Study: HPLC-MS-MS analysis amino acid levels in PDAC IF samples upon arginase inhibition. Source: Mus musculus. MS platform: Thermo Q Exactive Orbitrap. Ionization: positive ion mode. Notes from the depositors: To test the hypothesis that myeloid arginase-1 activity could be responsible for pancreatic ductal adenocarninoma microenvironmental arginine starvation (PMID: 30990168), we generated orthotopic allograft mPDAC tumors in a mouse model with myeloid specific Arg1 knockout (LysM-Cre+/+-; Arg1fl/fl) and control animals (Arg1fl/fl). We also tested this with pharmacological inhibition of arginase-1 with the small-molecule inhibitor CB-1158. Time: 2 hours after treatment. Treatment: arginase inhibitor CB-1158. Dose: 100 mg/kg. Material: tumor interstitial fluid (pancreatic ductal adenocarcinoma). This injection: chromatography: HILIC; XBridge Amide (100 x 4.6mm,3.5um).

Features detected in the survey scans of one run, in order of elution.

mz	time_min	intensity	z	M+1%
90.094	12.21	1.8e5	-	-
197.100	12.21	1.5e5	-	-
213.074	12.21	1.5e5	-	-
91.083	12.21	7.8e4	-	-
199.091	12.21	7.1e4	-	-
131.083	12.21	6.4e4	-	-
154.123	12.23	9.0e5	-	-
184.130	12.23	5.3e5	-	-
207.109	12.23	4.4e5	-	-
75.057	12.23	4.2e5	-	-
162.132	12.23	2.9e5	-	-
148.110	12.23	2.7e5	-	-
154.130	12.23	2.0e5	-	-
187.131	12.23	1.6e5	-	-
176.116	12.23	1.5e5	-	-
207.050	12.23	1.4e5	-	-
359.238	12.23	7.2e4	-	-
215.064	12.23	6.2e4	-	-
163.107	12.23	5.9e4	-	-
286.107	12.23	5.4e4	-	-
158.092	12.23	4.9e4	-	-
252.144	12.23	4.9e4	-	-
140.103	12.26	5.6e5	-	-
137.116	12.26	1.2e5	-	-
155.120	12.26	9.1e4	-	-
157.131	12.26	5.2e4	-	-
185.099	12.26	5.1e4	-	-
177.109	12.26	4.4e4	-	-
338.192	12.26	3.7e4	-	-
112.076	12.26	3.6e4	-	-
122.035	12.28	3.7e4	-	-
169.094	12.31	7.6e4	-	-
147.093	12.31	4.1e4	-	-
140.064	12.31	3.5e4	-	-
175.112	12.33	6.2e4	-	-
245.065	12.33	5.6e4	-	-
186.133	12.33	5.4e4	-	-
253.095	12.33	5.0e4	-	-
130.081	12.33	5.0e4	-	-
369.248	12.36	2.6e5	1	18
245.080	12.36	9.7e4	-	-
84.081	12.38	5.7e5	1	6
191.076	12.38	1.4e5	-	-
163.133	12.38	7.5e4	-	-
185.036	12.38	3.7e4	-	-
87.092	12.38	3.5e4	-	-
191.165	12.38	3.3e4	-	-
144.102	12.41	1.1e5	-	-
170.092	12.46	3.6e4	-	-
123.055	12.48	8.5e5	-	-
185.120	12.48	1.5e5	-	-
122.080	12.48	1.1e5	-	-
210.196	12.48	7.6e4	-	-
122.071	12.48	4.4e4	-	-
184.064	12.48	4.4e4	-	-
140.087	12.51	4.0e4	-	-
186.995	12.51	3.6e4	-	-
243.099	12.51	3.5e4	-	-
147.108	12.56	8.5e4	-	-
140.048	12.56	6.5e4	-	-
140.170	12.61	7.5e4	-	-
140.103	12.68	1.9e5	-	-
325.160	12.79	1.2e5	1	14
140.046	12.79	4.5e4	-	-
159.149	12.81	5.6e4	-	-
129.068	12.89	5.1e4	-	-
193.154	13.02	9.2e4	-	-
262.050	13.02	4.2e4	-	-
175.144	13.04	5.8e5	1	8
142.948	13.04	6.1e4	-	-
140.103	13.19	7.4e4	-	-
122.094	13.19	3.7e4	-	-
119.118	13.22	5.9e4	-	-
298.187	13.27	7.4e4	-	-
117.113	13.45	1.6e5	-	-
206.152	13.47	1.6e5	2	21
153.090	13.55	2.4e5	-	-
146.171	13.55	3.5e4	-	-
132.077	13.75	5.8e4	-	-
123.055	13.80	6.7e5	-	-
123.055	13.96	6.8e5	-	-
146.159	14.09	3.8e4	-	-
74.096	14.16	7.9e5	-	-
146.159	14.21	3.8e4	-	-
83.058	14.24	4.3e4	-	-
123.055	14.42	6.3e5	-	-
74.096	14.62	8.8e5	-	-
146.160	14.67	4.3e4	-	-
123.055	14.77	6.2e5	-	-
90.091	14.87	6.4e5	-	-
